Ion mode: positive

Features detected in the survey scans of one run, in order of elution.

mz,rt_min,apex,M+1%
636.617,16.18,1.1e2,-
423.349,16.18,1.0e2,-
612.516,16.18,9.2e1,-
638.627,16.18,8.3e1,-
473.362,16.18,7.7e1,-
503.424,16.18,7.1e1,-
533.362,16.18,6.1e1,-
661.624,16.18,5.8e1,-
349.295,16.18,4.3e1,-
718.707,16.18,3.9e1,-
512.500,16.18,1.1e2,-
438.373,16.18,1.0e2,-
557.449,16.18,9.4e1,-
575.514,16.18,8.3e1,-
478.422,16.18,7.9e1,-
613.497,16.18,7.5e1,-
437.373,16.18,7.0e1,-
439.377,16.18,6.9e1,-
540.426,16.18,6.4e1,-
363.280,16.18,5.7e1,-
611.613,16.18,4.1e1,-
441.360,16.19,9.3e1,-
437.366,16.19,8.7e1,-
642.559,16.19,8.5e1,-
599.501,16.19,8.2e1,-
313.235,16.19,6.4e1,-
555.550,16.19,6.1e1,-
713.611,16.19,5.1e1,-
500.404,16.19,5.1e1,-
514.411,16.19,4.9e1,-
102.093,16.19,4.0e1,-
632.590,16.20,1.2e2,-
563.510,16.20,1.1e2,-
593.564,16.20,9.9e1,-
533.463,16.20,9.1e1,-
545.460,16.20,8.9e1,-
686.529,16.20,8.5e1,-
509.465,16.20,8.5e1,-
273.168,16.20,8.4e1,-
518.458,16.20,8.3e1,-
544.456,16.20,8.3e1,-
932.617,16.20,7.7e1,-
666.633,16.20,7.4e1,-
659.506,16.20,7.4e1,-
641.539,16.20,7.1e1,-
291.252,16.20,6.4e1,-
663.461,16.20,6.1e1,-
409.345,16.20,5.8e1,-
706.681,16.20,5.4e1,-
472.373,16.20,5.1e1,-
319.296,16.20,4.1e1,-
556.571,16.20,4.0e1,-
310.309,16.20,3.7e1,-
357.258,16.21,1.2e2,-
616.563,16.21,1.1e2,-
459.343,16.21,9.5e1,-
461.367,16.21,8.4e1,-
436.371,16.21,6.6e1,-
484.486,16.21,5.7e1,-
738.545,16.21,4.9e1,-
457.340,16.21,4.7e1,-
637.524,16.21,4.2e1,-
403.302,16.21,4.1e1,-
359.236,16.21,3.3e1,-
519.452,16.22,1.0e2,-
518.449,16.22,9.0e1,-
481.431,16.22,7.8e1,-
367.305,16.22,6.8e1,-
747.552,16.22,5.5e1,-
393.310,16.22,5.3e1,-
673.537,16.22,4.5e1,-
760.545,16.22,3.6e1,-
717.564,16.23,1.1e2,-
521.471,16.23,9.0e1,-
366.318,16.23,8.8e1,-
371.275,16.23,6.0e1,-
394.338,16.23,5.8e1,-
583.586,16.23,5.0e1,-
610.180,16.23,4.6e1,-
381.316,16.23,4.4e1,-
412.364,16.23,4.1e1,-
502.420,16.24,7.1e1,-
595.584,16.24,6.9e1,-
397.328,16.24,6.0e1,-
486.382,16.24,5.3e1,-
448.376,16.24,5.0e1,-
549.490,16.24,1.3e2,-
391.292,16.24,1.1e2,-
646.609,16.24,1.0e2,48
547.482,16.24,9.9e1,-
435.360,16.24,8.4e1,-
703.542,16.24,8.3e1,-
476.402,16.24,7.8e1,-
574.417,16.24,7.1e1,-
611.511,16.24,5.7e1,-
408.355,16.24,5.2e1,-
381.323,16.24,3.8e1,-
542.428,16.25,1.2e2,-
603.523,16.25,1.0e2,-
543.443,16.25,9.9e1,-
447.355,16.25,9.2e1,-
598.513,16.25,7.6e1,-
790.576,16.25,6.1e1,-
699.586,16.25,6.0e1,-
508.475,16.26,1.2e2,-
424.356,16.26,1.2e2,-
579.546,16.26,1.1e2,-
480.433,16.26,1.1e2,-
543.433,16.26,1.0e2,-
630.185,16.26,9.5e1,-
558.478,16.26,9.0e1,-
660.618,16.26,8.5e1,-
429.311,16.26,6.6e1,-
694.613,16.26,6.2e1,-
644.471,16.26,5.3e1,-
535.390,16.26,4.7e1,-
695.553,16.26,4.4e1,-
633.136,16.26,3.9e1,-
482.398,16.27,1.3e2,-
629.188,16.27,1.2e2,-
634.606,16.27,1.2e2,50
493.436,16.27,1.0e2,-
475.382,16.27,8.7e1,-
642.198,16.27,8.4e1,62
638.632,16.27,6.4e1,-
371.097,16.27,6.1e1,-
872.559,16.27,5.4e1,-
672.493,16.27,5.1e1,-
353.290,16.27,4.9e1,-
368.303,16.27,4.9e1,-
679.441,16.27,4.8e1,-
702.675,16.27,4.7e1,-
732.530,16.27,4.6e1,-
284.912,16.27,4.2e1,-
506.451,16.28,1.1e2,-
650.641,16.28,9.8e1,-
547.473,16.28,9.6e1,-
513.402,16.28,8.5e1,-
466.416,16.28,8.0e1,-
676.640,16.28,7.8e1,-
664.647,16.28,7.7e1,-
642.577,16.28,7.1e1,-
499.386,16.28,6.8e1,-
704.674,16.28,6.1e1,-
712.641,16.28,5.0e1,-
571.456,16.29,1.2e2,-
565.534,16.29,1.1e2,-
700.567,16.29,1.0e2,-
613.505,16.29,9.2e1,-
425.365,16.29,7.8e1,-
504.440,16.29,7.7e1,-
660.495,16.29,6.3e1,-
678.656,16.29,5.9e1,-
371.103,16.29,5.5e1,-
486.388,16.29,5.5e1,-
407.335,16.29,4.4e1,-
322.293,16.29,3.5e1,-
498.393,16.29,1.2e2,-
485.376,16.29,1.2e2,-
596.595,16.29,1.0e2,-
628.556,16.29,9.9e1,-
525.502,16.29,9.9e1,-
595.577,16.29,8.6e1,-
453.394,16.29,8.3e1,-
517.428,16.29,7.8e1,-
541.423,16.29,6.3e1,-
760.567,16.29,5.4e1,-
460.357,16.29,4.4e1,-
352.297,16.29,4.3e1,-
766.663,16.29,3.7e1,-
754.637,16.29,3.4e1,-
568.567,16.30,1.2e2,-
702.530,16.30,1.2e2,-
589.524,16.30,9.3e1,-
535.483,16.30,9.0e1,-
553.528,16.30,8.9e1,-
489.398,16.30,8.4e1,-
363.289,16.30,5.2e1,-
186.985,16.30,4.3e1,-
616.567,16.31,1.0e2,-
1213.540,16.31,9.9e1,77
509.459,16.31,9.9e1,-
609.603,16.31,9.3e1,-
451.385,16.31,8.3e1,-
503.420,16.31,6.7e1,-
574.420,16.31,6.3e1,-
525.419,16.31,5.4e1,-
471.349,16.31,5.1e1,-
426.392,16.31,5.0e1,-
638.542,16.31,3.8e1,-
223.989,16.31,3.6e1,-
639.268,16.32,1.0e2,-
184.988,16.32,9.4e1,-
567.557,16.32,9.1e1,-
642.568,16.32,8.6e1,-
662.629,16.32,8.3e1,-
539.514,16.32,7.3e1,-
569.458,16.32,7.1e1,-
497.475,16.32,5.9e1,-
623.279,16.32,5.2e1,-
666.674,16.32,4.8e1,-
426.383,16.32,4.7e1,-
622.265,16.32,4.6e1,-
1212.532,16.32,4.5e1,-
671.250,16.32,4.5e1,-
706.698,16.32,4.5e1,-
651.640,16.32,4.2e1,-
628.530,16.33,1.2e2,-
655.265,16.33,1.1e2,-
494.447,16.33,9.2e1,-
436.373,16.33,6.5e1,-
421.349,16.33,6.3e1,-
638.644,16.33,6.2e1,-
644.483,16.33,5.6e1,-
533.359,16.33,5.0e1,-
349.288,16.33,4.3e1,-
621.266,16.33,4.2e1,-
195.127,16.33,4.1e1,-
678.261,16.33,3.4e1,-
593.558,16.34,1.1e2,-
596.587,16.34,9.2e1,-
512.510,16.34,7.0e1,-
964.682,16.34,6.1e1,-
371.282,16.34,5.3e1,-
583.594,16.34,4.5e1,-
455.377,16.35,9.8e1,-
493.441,16.35,7.2e1,-
659.496,16.35,7.1e1,-
921.675,16.35,7.0e1,-
652.649,16.35,6.0e1,-
510.493,16.35,1.2e2,-
563.515,16.35,9.7e1,-
519.448,16.35,8.9e1,-
499.393,16.35,8.1e1,-
504.440,16.35,7.1e1,-
581.573,16.35,6.8e1,-
511.483,16.35,6.1e1,-
890.656,16.35,6.0e1,-
637.629,16.35,5.4e1,-
484.478,16.35,5.1e1,-
663.636,16.35,4.9e1,-
408.353,16.35,4.9e1,-
965.711,16.35,4.5e1,-
695.610,16.35,4.5e1,-
560.506,16.36,1.2e2,-
494.459,16.36,9.7e1,-
925.624,16.36,9.2e1,85
380.322,16.36,8.9e1,-
926.606,16.36,8.2e1,-
619.566,16.36,8.2e1,-
585.491,16.36,8.0e1,-
686.533,16.36,8.0e1,-
688.649,16.36,7.9e1,-
443.329,16.36,7.8e1,-
516.430,16.36,7.5e1,-
464.411,16.36,6.6e1,-
934.670,16.36,6.3e1,-
553.543,16.36,5.8e1,-
429.305,16.36,5.7e1,-
690.674,16.36,5.6e1,-
381.316,16.36,5.1e1,-
403.294,16.36,3.9e1,-
748.552,16.36,3.5e1,-
575.512,16.37,8.7e1,-
377.296,16.37,7.0e1,-
421.342,16.37,6.0e1,-
514.426,16.37,5.5e1,-
471.362,16.37,4.9e1,-
419.338,16.37,4.6e1,-
368.309,16.37,4.5e1,-
417.306,16.37,3.7e1,-
508.470,16.38,1.2e2,-
622.601,16.38,1.2e2,-
531.419,16.38,1.1e2,-
920.669,16.38,1.1e2,-
473.361,16.38,9.7e1,-
567.548,16.38,9.4e1,-
530.442,16.38,9.4e1,-
492.437,16.38,8.9e1,-
617.568,16.38,8.7e1,-
545.462,16.38,7.7e1,-
726.614,16.38,7.6e1,-
517.436,16.38,6.8e1,-
568.457,16.38,6.3e1,-
631.578,16.38,6.1e1,-
533.367,16.38,5.6e1,-
596.487,16.38,5.0e1,-
680.682,16.38,5.0e1,-
688.501,16.38,4.9e1,-
182.967,16.38,3.6e1,-
141.985,16.38,3.3e1,-
615.498,16.39,1.3e2,-
475.391,16.39,6.6e1,-
707.485,16.39,5.4e1,-
355.292,16.39,5.1e1,-
897.575,16.39,4.9e1,-
795.556,16.39,4.2e1,-
621.583,16.40,8.7e1,-
492.447,16.40,7.7e1,-
352.300,16.40,5.8e1,-
103.958,16.40,5.4e1,-
354.287,16.40,5.3e1,-
833.627,16.40,1.1e2,-
549.497,16.40,1.1e2,-
465.397,16.40,9.4e1,-
447.356,16.40,9.1e1,-
596.595,16.40,8.9e1,-
461.372,16.40,8.4e1,-
415.299,16.40,8.1e1,-
435.360,16.40,8.0e1,-
699.576,16.40,8.0e1,-
593.568,16.40,7.7e1,-
451.391,16.40,7.5e1,-
647.600,16.40,6.2e1,-
660.480,16.40,5.2e1,-
686.633,16.40,5.1e1,-
539.405,16.40,4.2e1,-
648.625,16.41,1.0e2,-
543.433,16.41,9.8e1,-
481.436,16.41,8.3e1,-
561.501,16.41,7.5e1,-
838.586,16.41,7.4e1,-
674.639,16.41,6.9e1,-
932.601,16.41,6.7e1,-
846.629,16.41,6.4e1,-
853.541,16.41,5.6e1,-
556.563,16.41,3.6e1,-
537.500,16.42,1.2e2,-
495.440,16.42,7.7e1,-
450.391,16.42,7.0e1,-
393.317,16.42,6.3e1,-
715.579,16.42,5.6e1,-
217.104,16.42,5.4e1,-
663.450,16.42,4.6e1,-
568.567,16.43,1.1e2,-
628.537,16.43,1.0e2,-
581.566,16.43,9.2e1,-
466.411,16.43,8.3e1,-
540.433,16.43,6.5e1,-
514.409,16.43,5.6e1,-
570.581,16.43,4.7e1,-
500.403,16.43,4.3e1,-
229.142,16.43,3.2e1,-
438.375,16.44,1.3e2,-
512.408,16.44,1.2e2,-
146.984,16.44,8.1e1,-
515.413,16.44,6.8e1,-
367.304,16.44,6.5e1,-
511.483,16.44,6.4e1,-
471.355,16.44,5.4e1,-
368.306,16.44,4.8e1,-
772.571,16.44,3.6e1,-
934.643,16.44,3.6e1,-
182.964,16.44,3.4e1,-
528.534,16.44,3.2e1,-
616.456,16.45,1.1e2,-
650.629,16.45,1.0e2,-
591.537,16.45,1.0e2,-
662.619,16.45,1.0e2,-
493.433,16.45,9.7e1,-
479.420,16.45,8.9e1,-
459.342,16.45,8.8e1,-
730.452,16.45,8.3e1,-
703.536,16.45,7.6e1,-
429.312,16.45,6.4e1,-
652.655,16.45,6.4e1,-
555.555,16.45,5.7e1,-
759.577,16.45,5.1e1,-
686.517,16.45,4.8e1,-
444.336,16.45,4.4e1,-
854.550,16.45,3.7e1,-
410.341,16.46,1.2e2,-
441.362,16.46,1.2e2,-
584.479,16.46,1.1e2,-
527.423,16.46,1.0e2,-
449.374,16.46,9.3e1,-
643.536,16.46,8.1e1,-
685.570,16.46,7.7e1,-
802.603,16.46,7.4e1,-
453.394,16.46,6.9e1,-
716.553,16.46,6.5e1,-
644.482,16.46,6.2e1,-
336.293,16.46,5.6e1,-
460.368,16.46,4.9e1,-
810.538,16.46,3.9e1,-
898.732,16.46,3.2e1,-
452.397,16.46,9.8e1,-
493.421,16.46,8.8e1,-
491.411,16.46,8.4e1,-
765.508,16.46,7.6e1,-
575.526,16.46,6.9e1,-
397.328,16.46,5.9e1,-
469.435,16.46,5.9e1,-
394.335,16.46,5.8e1,-
413.283,16.46,3.9e1,-
322.289,16.46,3.6e1,-
752.505,16.46,3.6e1,-
542.550,16.46,3.3e1,-
607.285,16.47,9.4e1,-
491.421,16.47,9.0e1,-
